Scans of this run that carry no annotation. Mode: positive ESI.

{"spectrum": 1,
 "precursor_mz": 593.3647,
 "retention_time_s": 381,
 "mass_to_charge": [160.042, 185.134, 337.253, 338.249, 399.325, 400.331, 417.338, 418.348, 462.266, 480.284, 498.293, 575.367, 576.364, 590.339, 590.373, 591.349, 591.388, 593.368],
 "height": [12, 12, 37, 14, 48, 16, 100, 22, 57, 35, 52, 18, 14, 12, 15, 15, 15, 32]}

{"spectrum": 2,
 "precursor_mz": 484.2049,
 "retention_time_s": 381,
 "mass_to_charge": [81.071, 95.083, 121.106, 265.108, 297.068, 303.246, 313.260, 333.177, 351.183, 379.218, 397.229, 428.910, 461.190, 462.190, 464.281, 479.185, 482.264, 482.345],
 "height": [15, 14, 16, 14, 11, 12, 15, 13, 16, 20, 17, 11, 100, 26, 20, 13, 20, 13]}

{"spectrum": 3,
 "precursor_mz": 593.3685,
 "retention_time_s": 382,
 "mass_to_charge": [126.022, 135.119, 159.116, 161.133, 219.174, 337.256, 338.251, 399.329, 417.339, 462.268, 480.277, 481.290, 498.285, 499.294, 590.413, 591.344, 591.408, 593.371],
 "height": [25, 30, 28, 24, 29, 46, 36, 42, 100, 97, 61, 25, 48, 26, 29, 40, 30, 33]}

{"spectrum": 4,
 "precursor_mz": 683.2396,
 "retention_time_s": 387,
 "mass_to_charge": [224.094, 225.165, 240.131, 272.144, 287.136, 299.016, 299.139, 300.143, 350.185, 379.099, 397.108, 437.192, 451.390, 585.272, 586.274, 623.692, 665.242, 681.443],
 "height": [2, 3, 2, 3, 4, 2, 100, 11, 3, 4, 14, 2, 2, 22, 4, 2, 3, 3]}

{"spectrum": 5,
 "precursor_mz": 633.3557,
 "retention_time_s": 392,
 "mass_to_charge": [121.101, 126.020, 130.050, 147.115, 153.138, 160.044, 161.129, 181.103, 287.238, 330.171, 358.203, 411.257, 459.340, 460.353, 508.306, 536.234, 631.390, 633.356],
 "height": [6, 12, 5, 6, 6, 6, 7, 5, 5, 9, 5, 6, 5, 6, 10, 13, 12, 100]}

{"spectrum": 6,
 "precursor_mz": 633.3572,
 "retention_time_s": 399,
 "mass_to_charge": [85.027, 121.100, 122.026, 126.022, 144.104, 162.145, 165.091, 213.132, 318.300, 319.305, 330.174, 362.232, 381.270, 472.338, 536.239, 537.232, 631.395, 633.357],
 "height": [3, 2, 3, 2, 4, 2, 2, 2, 20, 3, 4, 2, 2, 2, 5, 2, 2, 100]}

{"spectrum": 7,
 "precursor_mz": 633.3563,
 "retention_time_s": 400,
 "mass_to_charge": [85.030, 115.055, 147.121, 164.038, 183.067, 205.152, 227.177, 274.108, 318.295, 319.309, 330.170, 411.253, 456.307, 457.378, 536.227, 537.232, 631.368, 633.357],
 "height": [2, 2, 3, 2, 3, 2, 2, 3, 11, 4, 2, 2, 2, 2, 2, 2, 4, 100]}

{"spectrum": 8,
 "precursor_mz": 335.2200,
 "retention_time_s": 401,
 "mass_to_charge": [109.862, 147.081, 187.146, 195.098, 206.098, 229.146, 245.192, 254.200, 269.226, 272.147, 280.105, 292.080, 297.185, 308.884, 316.183, 318.197, 319.188, 324.140],
 "height": [55, 80, 48, 75, 63, 53, 53, 68, 85, 55, 58, 70, 85, 93, 100, 85, 55, 90]}

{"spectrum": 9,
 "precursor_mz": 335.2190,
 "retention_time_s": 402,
 "mass_to_charge": [97.028, 145.104, 159.117, 249.127, 259.090, 262.111, 264.124, 283.187, 287.145, 290.068, 304.685, 313.138, 315.156, 315.207, 317.221, 333.207, 333.274, 335.217],
 "height": [6, 6, 6, 8, 6, 6, 9, 6, 7, 8, 9, 14, 8, 9, 7, 13, 6, 100]}

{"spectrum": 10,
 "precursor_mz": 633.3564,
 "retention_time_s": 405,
 "mass_to_charge": [81.068, 85.026, 131.080, 144.101, 165.091, 225.163, 243.151, 269.983, 271.246, 304.153, 332.191, 530.256, 536.245, 571.291, 622.145, 631.362, 631.405, 633.355],
 "height": [12, 8, 8, 8, 11, 8, 7, 9, 8, 9, 8, 8, 9, 8, 8, 11, 8, 100]}

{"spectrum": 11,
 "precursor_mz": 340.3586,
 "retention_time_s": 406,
 "mass_to_charge": [141.125, 158.997, 180.110, 184.194, 186.224, 200.199, 208.934, 247.205, 253.034, 261.166, 303.214, 305.669, 321.106, 327.685, 330.181, 330.684, 333.290, 340.357],
 "height": [6, 3, 3, 3, 7, 5, 5, 3, 3, 3, 4, 3, 7, 3, 3, 3, 4, 100]}

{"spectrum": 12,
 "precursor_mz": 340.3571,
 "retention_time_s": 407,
 "mass_to_charge": [77.006, 133.100, 164.112, 178.133, 186.222, 199.082, 200.205, 201.207, 265.130, 282.280, 289.092, 303.155, 308.305, 318.121, 326.227, 330.183, 330.681, 340.357],
 "height": [3, 3, 3, 4, 6, 3, 7, 4, 2, 4, 4, 2, 3, 2, 2, 6, 3, 100]}

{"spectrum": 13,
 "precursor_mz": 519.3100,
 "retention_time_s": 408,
 "mass_to_charge": [126.025, 135.119, 148.007, 184.077, 237.058, 252.266, 253.275, 264.270, 265.256, 282.282, 471.287, 498.289, 500.298, 501.304, 502.303, 516.301, 517.313, 517.339],
 "height": [12, 10, 8, 14, 9, 11, 7, 100, 7, 18, 24, 6, 8, 90, 21, 6, 15, 12]}

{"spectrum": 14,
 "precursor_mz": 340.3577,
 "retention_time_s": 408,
 "mass_to_charge": [101.095, 156.091, 169.984, 172.974, 183.004, 186.221, 200.198, 235.126, 245.154, 264.917, 267.058, 267.189, 315.113, 320.152, 325.160, 330.118, 332.668, 340.358],
 "height": [4, 4, 3, 3, 4, 6, 4, 4, 4, 3, 3, 4, 3, 4, 5, 4, 3, 100]}

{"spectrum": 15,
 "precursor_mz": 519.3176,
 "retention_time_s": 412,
 "mass_to_charge": [95.084, 126.027, 159.118, 184.075, 208.057, 211.205, 219.134, 264.269, 282.278, 357.274, 388.084, 399.267, 471.288, 480.277, 498.520, 500.300, 501.300, 517.310],
 "height": [20, 21, 14, 39, 19, 21, 17, 100, 32, 17, 14, 13, 34, 16, 15, 19, 51, 50]}

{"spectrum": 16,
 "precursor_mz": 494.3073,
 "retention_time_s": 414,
 "mass_to_charge": [104.106, 125.001, 126.022, 144.108, 148.004, 149.096, 177.132, 184.073, 185.079, 311.248, 337.257, 399.287, 459.260, 462.239, 477.317, 491.298, 492.269, 492.345],
 "height": [19, 11, 11, 9, 23, 10, 11, 100, 10, 9, 9, 9, 10, 9, 10, 12, 9, 15]}

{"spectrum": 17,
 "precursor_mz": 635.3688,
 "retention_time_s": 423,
 "mass_to_charge": [126.023, 133.101, 143.087, 165.090, 177.160, 261.154, 313.278, 330.170, 385.305, 536.244, 536.257, 537.241, 601.430, 632.262, 632.382, 633.272, 633.336, 635.367],
 "height": [15, 10, 9, 9, 10, 8, 9, 11, 8, 10, 12, 11, 8, 9, 15, 10, 12, 100]}

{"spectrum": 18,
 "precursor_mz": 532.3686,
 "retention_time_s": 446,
 "mass_to_charge": [95.085, 155.083, 156.045, 162.026, 171.116, 173.096, 195.005, 201.071, 237.055, 258.108, 260.119, 269.165, 402.343, 417.293, 421.328, 530.298, 530.334, 532.366],
 "height": [5, 10, 5, 5, 6, 5, 5, 11, 5, 5, 8, 5, 6, 5, 7, 7, 6, 100]}

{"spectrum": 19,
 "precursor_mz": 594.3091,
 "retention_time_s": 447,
 "mass_to_charge": [121.098, 126.022, 148.007, 163.114, 197.080, 231.116, 237.115, 319.241, 398.239, 462.264, 463.272, 481.275, 498.282, 575.371, 591.338, 591.384, 592.326, 594.311],
 "height": [23, 48, 21, 15, 100, 18, 22, 20, 15, 45, 24, 16, 20, 16, 25, 21, 22, 59]}

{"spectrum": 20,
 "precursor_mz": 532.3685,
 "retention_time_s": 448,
 "mass_to_charge": [97.103, 121.103, 137.132, 147.994, 173.134, 184.074, 201.070, 260.118, 263.243, 337.280, 437.152, 512.358, 514.289, 519.114, 529.346, 530.309, 530.350, 532.368],
 "height": [5, 9, 6, 5, 7, 6, 17, 13, 7, 5, 5, 5, 5, 5, 7, 5, 6, 100]}

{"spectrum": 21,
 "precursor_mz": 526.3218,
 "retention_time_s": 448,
 "mass_to_charge": [126.021, 135.084, 184.078, 187.145, 195.137, 205.153, 223.171, 239.170, 249.181, 302.142, 304.156, 330.173, 332.190, 339.289, 340.295, 341.297, 523.791, 524.299],
 "height": [36, 24, 19, 17, 12, 15, 31, 16, 13, 13, 15, 17, 16, 100, 28, 14, 12, 32]}

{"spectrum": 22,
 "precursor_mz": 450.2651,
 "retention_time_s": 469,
 "mass_to_charge": [95.087, 109.100, 161.057, 188.033, 199.144, 205.126, 213.088, 240.123, 302.181, 316.199, 357.231, 386.266, 387.268, 432.258, 435.240, 447.272, 448.341, 450.264],
 "height": [3, 3, 4, 7, 4, 6, 3, 4, 6, 4, 4, 15, 11, 5, 4, 3, 23, 100]}

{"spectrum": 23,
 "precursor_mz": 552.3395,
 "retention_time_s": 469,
 "mass_to_charge": [82.978, 95.085, 107.088, 121.104, 126.022, 136.044, 148.006, 251.206, 262.085, 280.097, 409.302, 535.313, 549.293, 549.321, 549.369, 550.315, 550.371, 552.342],
 "height": [17, 17, 16, 21, 34, 54, 25, 22, 19, 100, 16, 16, 19, 18, 35, 54, 36, 52]}

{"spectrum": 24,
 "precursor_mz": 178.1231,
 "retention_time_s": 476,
 "mass_to_charge": [105.031, 114.969, 117.934, 119.052, 149.009, 178.125],
 "height": [10, 9, 5, 8, 10, 100]}

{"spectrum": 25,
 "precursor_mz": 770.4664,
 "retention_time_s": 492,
 "mass_to_charge": [125.060, 137.059, 145.062, 162.019, 193.072, 327.100, 445.362, 462.352, 477.331, 503.350, 520.377, 623.405, 624.424, 752.454, 753.450, 754.452, 768.423, 770.461],
 "height": [9, 10, 34, 12, 11, 13, 20, 11, 11, 13, 13, 52, 20, 80, 43, 12, 12, 100]}

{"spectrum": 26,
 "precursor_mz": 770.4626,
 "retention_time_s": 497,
 "mass_to_charge": [137.059, 145.057, 146.068, 162.022, 328.081, 403.365, 407.222, 437.256, 446.365, 504.357, 517.392, 520.381, 605.394, 606.375, 623.407, 752.453, 753.443, 770.464],
 "height": [26, 17, 13, 12, 11, 22, 10, 11, 16, 13, 12, 18, 11, 18, 38, 28, 16, 100]}

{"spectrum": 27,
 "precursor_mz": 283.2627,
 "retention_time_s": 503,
 "mass_to_charge": [96.088, 98.978, 104.110, 112.995, 125.000, 136.933, 149.005, 154.942, 184.076, 192.962, 208.102, 210.965, 216.979, 227.127, 264.072, 265.250, 267.234, 271.166],
 "height": [54, 51, 42, 51, 46, 64, 42, 52, 100, 51, 40, 48, 67, 49, 40, 51, 45, 87]}

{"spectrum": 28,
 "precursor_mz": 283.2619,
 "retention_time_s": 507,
 "mass_to_charge": [88.039, 110.975, 135.118, 136.931, 141.160, 162.948, 172.952, 176.004, 179.170, 184.039, 184.071, 200.960, 216.974, 247.236, 265.254, 266.262, 270.135, 279.149],
 "height": [41, 46, 44, 68, 60, 40, 44, 43, 44, 41, 63, 49, 68, 100, 68, 44, 63, 44]}

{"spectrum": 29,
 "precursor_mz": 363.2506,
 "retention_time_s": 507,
 "mass_to_charge": [115.084, 117.141, 123.114, 133.088, 167.094, 199.110, 212.151, 225.179, 242.174, 251.139, 253.207, 287.115, 287.157, 299.679, 354.181, 356.213, 361.180, 363.248],
 "height": [6, 5, 5, 5, 6, 7, 5, 4, 5, 4, 5, 6, 4, 4, 4, 5, 4, 100]}

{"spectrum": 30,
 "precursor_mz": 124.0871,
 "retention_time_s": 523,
 "mass_to_charge": [83.060, 124.088],
 "height": [13, 100]}

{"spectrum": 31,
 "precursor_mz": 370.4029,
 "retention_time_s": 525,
 "mass_to_charge": [83.084, 106.047, 109.105, 165.097, 172.973, 212.236, 230.111, 230.248, 243.104, 285.168, 286.070, 312.360, 314.256, 324.330, 340.195, 340.693, 368.205, 370.405],
 "height": [4, 6, 5, 9, 5, 6, 6, 17, 5, 5, 4, 7, 4, 6, 4, 5, 4, 100]}

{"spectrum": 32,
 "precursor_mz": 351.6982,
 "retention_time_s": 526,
 "mass_to_charge": [142.020, 162.137, 165.089, 173.033, 190.988, 222.112, 246.076, 261.268, 266.047, 275.125, 282.289, 287.155, 310.673, 322.187, 331.183, 331.684, 332.182, 340.687],
 "height": [22, 28, 46, 26, 48, 24, 30, 27, 25, 24, 22, 44, 33, 44, 56, 100, 32, 24]}

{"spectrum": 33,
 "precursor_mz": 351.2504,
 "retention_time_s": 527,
 "mass_to_charge": [83.086, 98.977, 110.978, 149.010, 158.997, 165.090, 172.975, 173.982, 177.012, 190.984, 269.022, 286.167, 304.162, 322.176, 331.185, 331.689, 333.685, 351.249],
 "height": [21, 16, 14, 12, 15, 19, 13, 13, 12, 19, 19, 14, 12, 20, 31, 34, 17, 100]}

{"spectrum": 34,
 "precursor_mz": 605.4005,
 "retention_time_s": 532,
 "mass_to_charge": [153.145, 165.092, 166.094, 187.156, 199.022, 251.274, 369.786, 423.205, 429.364, 476.323, 504.277, 517.365, 584.379, 602.339, 602.414, 603.355, 603.401, 605.407],
 "height": [10, 100, 20, 11, 15, 11, 11, 10, 14, 10, 12, 10, 13, 11, 23, 24, 44, 13]}

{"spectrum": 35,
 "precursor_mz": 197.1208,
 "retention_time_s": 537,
 "mass_to_charge": [79.054, 81.065, 93.071, 95.084, 97.063, 98.975, 110.104, 113.094, 121.099, 123.112, 131.002, 135.116, 149.014, 150.020, 167.023, 172.978, 173.119, 185.034],
 "height": [12, 10, 10, 24, 10, 17, 10, 10, 11, 12, 63, 21, 100, 13, 78, 10, 30, 19]}

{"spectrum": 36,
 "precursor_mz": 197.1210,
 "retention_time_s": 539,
 "mass_to_charge": [81.068, 85.064, 95.087, 96.088, 98.057, 109.098, 112.991, 113.940, 125.099, 131.003, 137.130, 147.121, 148.992, 149.011, 151.137, 167.023, 185.034, 197.122],
 "height": [29, 8, 18, 7, 7, 12, 7, 8, 7, 66, 14, 10, 15, 100, 7, 83, 13, 28]}

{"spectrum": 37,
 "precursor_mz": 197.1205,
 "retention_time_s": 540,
 "mass_to_charge": [81.069, 95.085, 99.079, 105.073, 107.083, 109.099, 119.084, 131.002, 137.132, 147.117, 149.013, 150.015, 167.023, 168.029, 176.145, 185.034, 193.100, 197.120],
 "height": [13, 39, 7, 6, 7, 7, 7, 68, 11, 6, 100, 6, 54, 8, 5, 9, 5, 28]}

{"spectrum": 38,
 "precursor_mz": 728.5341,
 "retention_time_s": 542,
 "mass_to_charge": [184.074, 243.141, 319.194, 337.206, 337.281, 374.263, 374.758, 375.263, 377.265, 378.275, 393.247, 551.312, 551.402, 551.904, 552.399, 553.387, 725.432, 726.452],
 "height": [8, 8, 13, 12, 8, 65, 23, 14, 100, 8, 12, 11, 43, 12, 13, 8, 9, 11]}

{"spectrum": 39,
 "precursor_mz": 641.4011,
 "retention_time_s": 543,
 "mass_to_charge": [133.099, 161.131, 198.070, 217.031, 244.138, 264.235, 347.185, 358.206, 457.295, 459.285, 465.374, 466.373, 469.370, 471.343, 638.374, 638.430, 638.541, 641.402],
 "height": [9, 7, 8, 9, 9, 8, 12, 8, 8, 9, 42, 19, 12, 10, 9, 10, 9, 100]}

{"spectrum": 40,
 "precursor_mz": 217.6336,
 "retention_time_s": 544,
 "mass_to_charge": [95.084, 100.990, 112.991, 123.116, 124.124, 131.002, 133.100, 149.012, 161.133, 165.173, 167.024, 175.149, 183.120, 197.093, 197.120, 197.228, 206.125, 215.129],
 "height": [6, 5, 7, 6, 5, 17, 6, 29, 13, 6, 24, 4, 6, 6, 66, 4, 100, 10]}

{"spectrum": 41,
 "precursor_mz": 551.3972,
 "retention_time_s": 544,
 "mass_to_charge": [81.068, 131.001, 145.103, 182.159, 206.121, 243.143, 263.232, 320.201, 337.205, 374.259, 374.760, 375.263, 376.282, 548.366, 548.448, 549.381, 549.877, 551.395],
 "height": [5, 5, 6, 6, 14, 7, 4, 5, 30, 100, 58, 20, 4, 7, 4, 8, 4, 10]}

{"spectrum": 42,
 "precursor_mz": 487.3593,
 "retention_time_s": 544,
 "mass_to_charge": [97.063, 121.032, 129.052, 149.000, 156.079, 177.070, 187.148, 195.135, 237.147, 237.178, 245.782, 306.250, 313.272, 334.163, 337.208, 485.321, 485.654, 487.358],
 "height": [3, 3, 4, 5, 3, 3, 4, 3, 5, 3, 4, 4, 5, 3, 4, 30, 3, 100]}

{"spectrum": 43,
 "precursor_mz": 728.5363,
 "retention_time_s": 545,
 "mass_to_charge": [131.002, 197.120, 206.125, 243.145, 263.238, 337.205, 338.210, 374.259, 374.760, 375.260, 376.253, 377.266, 378.271, 393.226, 551.395, 551.900, 552.403, 552.898],
 "height": [6, 8, 10, 10, 4, 24, 7, 100, 35, 13, 5, 44, 10, 5, 52, 36, 20, 4]}

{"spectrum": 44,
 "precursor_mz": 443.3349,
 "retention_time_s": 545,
 "mass_to_charge": [133.103, 135.118, 164.146, 285.227, 288.242, 311.043, 336.737, 339.223, 377.268, 379.271, 387.338, 394.238, 425.380, 428.219, 441.233, 441.257, 441.371, 443.335],
 "height": [5, 4, 5, 6, 5, 5, 4, 6, 10, 5, 6, 5, 5, 5, 6, 10, 4, 100]}

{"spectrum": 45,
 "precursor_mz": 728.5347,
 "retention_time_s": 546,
 "mass_to_charge": [131.003, 197.120, 206.122, 243.144, 263.234, 319.196, 337.205, 338.206, 355.213, 374.258, 374.762, 375.263, 375.763, 377.266, 378.272, 551.397, 551.898, 552.401],
 "height": [7, 6, 4, 6, 4, 7, 22, 5, 4, 100, 38, 13, 4, 53, 9, 63, 45, 14]}

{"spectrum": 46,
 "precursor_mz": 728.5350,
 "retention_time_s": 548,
 "mass_to_charge": [131.002, 149.012, 197.119, 206.124, 263.240, 319.196, 337.205, 338.208, 374.259, 374.759, 375.263, 377.266, 378.271, 551.332, 551.396, 551.900, 552.405, 552.900],
 "height": [4, 5, 6, 6, 5, 5, 18, 6, 100, 50, 10, 73, 16, 4, 85, 55, 18, 4]}

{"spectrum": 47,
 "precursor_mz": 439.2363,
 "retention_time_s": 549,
 "mass_to_charge": [151.102, 155.006, 177.168, 205.186, 313.277, 319.200, 321.224, 337.206, 338.217, 339.204, 355.221, 375.181, 377.262, 393.230, 394.233, 402.353, 436.296, 437.338],
 "height": [12, 21, 13, 11, 17, 61, 12, 100, 26, 12, 17, 12, 18, 88, 19, 12, 13, 28]}

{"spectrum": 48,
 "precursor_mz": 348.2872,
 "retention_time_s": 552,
 "mass_to_charge": [105.068, 149.008, 151.101, 175.148, 194.123, 197.116, 209.124, 219.171, 230.157, 261.180, 263.237, 314.210, 327.192, 339.222, 342.173, 346.238, 346.262, 348.287],
 "height": [15, 13, 17, 23, 15, 12, 13, 12, 13, 13, 19, 19, 14, 13, 13, 14, 15, 100]}

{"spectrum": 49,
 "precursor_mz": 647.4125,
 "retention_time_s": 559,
 "mass_to_charge": [126.022, 148.000, 149.100, 154.837, 335.727, 422.309, 458.275, 471.379, 472.383, 472.534, 473.357, 614.968, 643.903, 644.405, 644.440, 644.541, 645.434, 647.406],
 "height": [17, 10, 12, 13, 10, 14, 9, 100, 18, 9, 12, 10, 11, 13, 15, 18, 33, 98]}

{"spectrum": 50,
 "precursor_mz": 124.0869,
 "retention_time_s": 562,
 "mass_to_charge": [99.567, 124.087],
 "height": [3, 100]}

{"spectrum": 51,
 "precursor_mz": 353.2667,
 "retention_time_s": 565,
 "mass_to_charge": [112.030, 133.105, 184.076, 213.119, 224.023, 224.048, 264.244, 274.173, 281.240, 296.048, 313.167, 335.166, 337.268, 350.757, 351.160, 351.225, 351.269, 353.264],
 "height": [15, 12, 20, 11, 15, 13, 11, 11, 13, 11, 12, 13, 11, 26, 19, 19, 32, 100]}

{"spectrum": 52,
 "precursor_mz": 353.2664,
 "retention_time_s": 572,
 "mass_to_charge": [97.101, 106.083, 119.052, 131.003, 137.131, 149.014, 173.011, 182.108, 186.023, 199.045, 216.119, 221.962, 295.188, 309.149, 330.694, 333.157, 343.786, 353.265],
 "height": [9, 6, 8, 6, 9, 6, 6, 7, 6, 6, 9, 6, 6, 8, 8, 6, 6, 100]}

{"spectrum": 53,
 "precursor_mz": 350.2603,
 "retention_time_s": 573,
 "mass_to_charge": [95.082, 105.037, 112.028, 127.068, 149.008, 167.027, 179.152, 184.074, 248.021, 282.126, 312.902, 313.201, 327.684, 331.215, 335.312, 348.243, 348.274, 350.258],
 "height": [18, 14, 23, 11, 16, 27, 15, 28, 11, 13, 16, 21, 12, 47, 14, 14, 19, 100]}

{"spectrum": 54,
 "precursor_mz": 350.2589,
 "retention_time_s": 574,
 "mass_to_charge": [109.098, 127.078, 148.057, 170.106, 184.073, 199.133, 223.047, 226.020, 276.184, 295.194, 311.188, 313.203, 313.267, 331.220, 335.265, 337.195, 348.262, 350.258],
 "height": [16, 8, 9, 9, 10, 8, 18, 9, 9, 18, 13, 16, 8, 62, 9, 10, 13, 100]}

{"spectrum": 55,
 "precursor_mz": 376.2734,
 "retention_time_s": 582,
 "mass_to_charge": [95.081, 109.100, 112.028, 121.032, 135.121, 149.012, 155.013, 167.021, 174.064, 223.054, 265.252, 339.224, 339.286, 340.225, 343.214, 357.241, 374.258, 376.273],
 "height": [7, 7, 18, 11, 5, 9, 18, 7, 6, 6, 11, 26, 7, 9, 5, 5, 5, 100]}

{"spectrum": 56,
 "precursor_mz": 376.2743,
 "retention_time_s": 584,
 "mass_to_charge": [107.088, 112.029, 149.093, 153.159, 167.026, 205.126, 224.056, 244.148, 279.224, 283.166, 287.176, 321.209, 333.307, 339.220, 340.303, 357.232, 374.321, 376.275],
 "height": [5, 5, 4, 4, 8, 4, 4, 6, 5, 5, 5, 6, 4, 18, 4, 12, 5, 100]}

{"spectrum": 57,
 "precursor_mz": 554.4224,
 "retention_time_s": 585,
 "mass_to_charge": [112.029, 126.021, 131.002, 149.016, 223.053, 244.155, 339.221, 343.179, 357.234, 358.214, 376.275, 376.737, 376.776, 377.275, 413.251, 551.379, 551.407, 554.416],
 "height": [12, 6, 5, 6, 5, 11, 19, 4, 9, 5, 100, 5, 56, 6, 4, 5, 4, 9]}

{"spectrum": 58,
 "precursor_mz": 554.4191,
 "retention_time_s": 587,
 "mass_to_charge": [131.006, 207.135, 244.149, 253.155, 265.252, 321.208, 339.218, 340.223, 357.231, 358.232, 367.295, 376.274, 376.776, 377.279, 377.792, 395.241, 552.404, 554.425],
 "height": [3, 7, 6, 4, 3, 5, 12, 5, 10, 3, 3, 100, 37, 7, 3, 5, 4, 14]}

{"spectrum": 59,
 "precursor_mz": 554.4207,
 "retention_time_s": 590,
 "mass_to_charge": [149.012, 175.008, 198.107, 207.132, 223.048, 244.148, 265.253, 321.218, 339.221, 340.231, 357.232, 358.199, 376.275, 376.778, 377.277, 377.783, 551.359, 554.422],
 "height": [7, 4, 3, 5, 4, 16, 4, 7, 26, 7, 9, 4, 100, 44, 17, 4, 5, 18]}

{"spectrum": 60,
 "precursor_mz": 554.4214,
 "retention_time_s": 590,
 "mass_to_charge": [112.028, 131.002, 207.132, 231.204, 244.152, 279.153, 279.232, 339.223, 340.231, 357.234, 376.214, 376.276, 376.776, 377.274, 378.273, 395.252, 413.260, 554.420],
 "height": [4, 5, 5, 3, 8, 3, 2, 19, 3, 6, 3, 100, 41, 8, 5, 4, 4, 19]}

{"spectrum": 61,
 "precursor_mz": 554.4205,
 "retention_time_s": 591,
 "mass_to_charge": [109.102, 112.027, 179.180, 223.054, 244.150, 287.235, 321.213, 339.223, 339.292, 340.229, 357.232, 376.274, 376.775, 377.276, 386.262, 551.383, 552.360, 554.418],
 "height": [3, 3, 3, 3, 14, 3, 6, 11, 4, 4, 6, 100, 44, 11, 3, 5, 5, 16]}

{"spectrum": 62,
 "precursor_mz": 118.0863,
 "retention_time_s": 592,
 "mass_to_charge": [100.041, 118.085],
 "height": [11, 100]}

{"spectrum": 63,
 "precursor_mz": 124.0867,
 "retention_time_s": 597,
 "mass_to_charge": [123.093, 123.117, 124.041, 124.087],
 "height": [23, 6, 28, 100]}

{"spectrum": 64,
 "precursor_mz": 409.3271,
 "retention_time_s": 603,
 "mass_to_charge": [152.986, 187.145, 200.953, 285.103, 330.191, 338.199, 357.223, 358.235, 361.227, 366.209, 371.327, 389.275, 389.312, 407.010, 407.118, 407.273, 407.313, 409.330],
 "height": [9, 10, 10, 7, 4, 10, 9, 5, 5, 6, 8, 15, 8, 14, 6, 10, 11, 100]}

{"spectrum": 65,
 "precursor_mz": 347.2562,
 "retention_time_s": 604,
 "mass_to_charge": [123.012, 132.985, 133.100, 136.045, 149.103, 152.056, 199.178, 219.091, 219.176, 229.086, 249.069, 277.163, 283.216, 306.250, 317.195, 345.134, 345.239],
 "height": [27, 17, 26, 28, 26, 21, 29, 21, 22, 25, 17, 43, 21, 12, 39, 25, 100]}

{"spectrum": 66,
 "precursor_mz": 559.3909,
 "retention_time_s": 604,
 "mass_to_charge": [137.056, 174.937, 197.139, 208.106, 211.139, 220.173, 221.153, 225.119, 264.269, 340.214, 383.789, 464.283, 539.441, 543.410, 557.336, 557.378, 557.461, 559.392],
 "height": [9, 9, 10, 10, 9, 10, 10, 11, 11, 12, 12, 10, 17, 9, 34, 34, 26, 100]}

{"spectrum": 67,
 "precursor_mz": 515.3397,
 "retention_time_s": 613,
 "mass_to_charge": [126.024, 191.143, 215.182, 227.141, 234.083, 235.094, 238.927, 262.156, 290.202, 292.249, 309.262, 337.247, 462.278, 463.274, 480.288, 497.383, 513.352, 515.334],
 "height": [5, 10, 5, 6, 6, 5, 5, 6, 6, 7, 4, 7, 9, 8, 6, 5, 50, 100]}

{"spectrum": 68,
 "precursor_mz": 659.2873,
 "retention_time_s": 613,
 "mass_to_charge": [126.022, 252.993, 345.218, 444.409, 513.298, 559.387, 559.464, 577.454, 607.388, 639.451, 655.492, 656.458, 656.488, 656.578, 657.401, 657.467, 657.526, 659.288],
 "height": [2, 2, 4, 2, 3, 2, 3, 2, 3, 2, 3, 3, 4, 2, 3, 11, 9, 100]}

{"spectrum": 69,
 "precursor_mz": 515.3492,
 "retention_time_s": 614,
 "mass_to_charge": [121.101, 160.044, 161.096, 188.942, 189.120, 191.104, 231.150, 304.704, 318.227, 340.241, 405.299, 462.267, 480.285, 499.306, 512.353, 512.493, 512.901, 513.355],
 "height": [6, 5, 4, 4, 6, 15, 5, 8, 7, 4, 6, 4, 10, 4, 5, 5, 5, 100]}

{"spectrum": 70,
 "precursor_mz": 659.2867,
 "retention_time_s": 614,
 "mass_to_charge": [81.069, 239.163, 339.290, 347.303, 353.098, 357.202, 542.238, 582.247, 583.284, 639.463, 641.465, 655.446, 655.487, 656.446, 656.487, 657.398, 657.465, 659.287],
 "height": [2, 2, 2, 2, 2, 2, 2, 2, 2, 2, 2, 3, 2, 7, 6, 3, 19, 100]}

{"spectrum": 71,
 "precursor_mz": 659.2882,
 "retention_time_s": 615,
 "mass_to_charge": [275.189, 339.289, 340.286, 363.233, 376.264, 383.141, 495.251, 542.245, 639.317, 640.458, 655.454, 656.413, 656.464, 657.313, 657.371, 657.470, 657.542, 659.286],
 "height": [2, 6, 2, 3, 4, 2, 2, 2, 2, 2, 2, 2, 7, 2, 3, 18, 6, 100]}

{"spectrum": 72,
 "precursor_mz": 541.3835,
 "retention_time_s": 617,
 "mass_to_charge": [164.995, 187.116, 195.111, 205.002, 247.141, 262.152, 318.216, 345.259, 349.167, 349.388, 382.243, 434.208, 525.406, 538.272, 538.357, 539.330, 539.376, 541.385],
 "height": [5, 5, 5, 7, 6, 5, 6, 5, 5, 6, 7, 5, 9, 7, 10, 21, 30, 100]}

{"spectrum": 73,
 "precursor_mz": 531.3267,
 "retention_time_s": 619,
 "mass_to_charge": [147.117, 151.037, 213.161, 251.090, 259.163, 270.224, 359.228, 362.790, 381.362, 383.260, 503.329, 516.434, 528.346, 528.369, 528.414, 529.343, 529.421, 531.327],
 "height": [7, 6, 6, 63, 6, 6, 7, 6, 7, 7, 7, 7, 7, 8, 12, 25, 16, 100]}

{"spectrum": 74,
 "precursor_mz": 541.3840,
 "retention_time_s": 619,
 "mass_to_charge": [98.983, 133.106, 141.057, 148.000, 163.067, 207.220, 217.127, 219.101, 241.180, 282.273, 318.219, 441.298, 454.924, 495.385, 517.031, 538.387, 539.387, 541.385],
 "height": [8, 8, 7, 12, 6, 7, 8, 7, 7, 7, 7, 7, 6, 7, 8, 13, 31, 100]}

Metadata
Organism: Mus musculus
Instrument: maXis
Preparation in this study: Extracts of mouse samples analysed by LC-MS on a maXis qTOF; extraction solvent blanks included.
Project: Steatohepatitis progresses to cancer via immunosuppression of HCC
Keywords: HCC, NAFLD, NASH
